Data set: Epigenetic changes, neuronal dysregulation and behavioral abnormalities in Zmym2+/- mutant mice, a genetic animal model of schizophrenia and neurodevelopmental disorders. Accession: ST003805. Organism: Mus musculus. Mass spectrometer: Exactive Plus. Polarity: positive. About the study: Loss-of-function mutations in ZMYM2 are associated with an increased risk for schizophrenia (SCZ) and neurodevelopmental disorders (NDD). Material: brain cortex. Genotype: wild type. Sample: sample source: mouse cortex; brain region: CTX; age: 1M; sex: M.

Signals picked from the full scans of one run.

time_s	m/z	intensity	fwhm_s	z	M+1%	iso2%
321	331.329	2.7e5	2	-	-	-
322	435.270	2.9e5	2	-	-	-
322	388.324	2.4e5	2	-	-	-
322	422.257	2.2e5	3	-	-	-
322	338.342	3.4e5	3	-	-	-
322	364.333	3.3e5	3	-	-	-
322	356.353	2.9e5	3	-	-	-
322	546.402	1.7e5	3	-	-	-
322	398.363	1.6e5	3	-	-	-
322	256.264	1.5e5	35	-	-	-
322	692.535	3.5e5	2	-	-	-
322	598.470	2.2e5	3	-	-	-
322	847.483	2.2e5	2	-	-	-
322	584.453	1.9e5	2	-	-	-
322	251.047	1.6e5	2	-	-	-
322	416.241	1.5e5	3	-	-	-
322	484.401	3.2e5	9	-	-	-
322	524.372	2.9e5	3	-	-	-
322	331.340	2.6e5	2	-	-	-
322	523.222	2.5e5	5	-	-	-
322	528.427	1.4e5	8	-	-	-
323	340.394	5.2e5	3	-	-	-
323	497.241	3.0e5	3	-	-	-
323	353.303	2.7e5	2	-	-	-
323	483.225	2.7e5	4	-	-	-
323	465.281	2.7e5	3	-	-	-
323	454.390	2.0e5	3	-	-	-
323	327.290	1.8e5	2	-	-	-
323	395.278	1.6e5	6	-	-	-
323	463.340	1.5e5	2	-	-	-
323	409.332	1.4e5	3	-	-	-
323	506.232	2.0e5	4	-	-	-
323	341.306	3.8e5	3	-	-	-
323	286.311	1.2e5	3	-	-	-
323	237.222	1.1e5	5	-	-	-
323	355.322	4.5e5	3	-	-	-
323	414.322	2.2e5	15	-	-	-
323	672.527	1.4e5	2	-	-	-
323	514.411	1.2e5	6	-	-	-
323	341.397	1.2e5	2	-	-	-
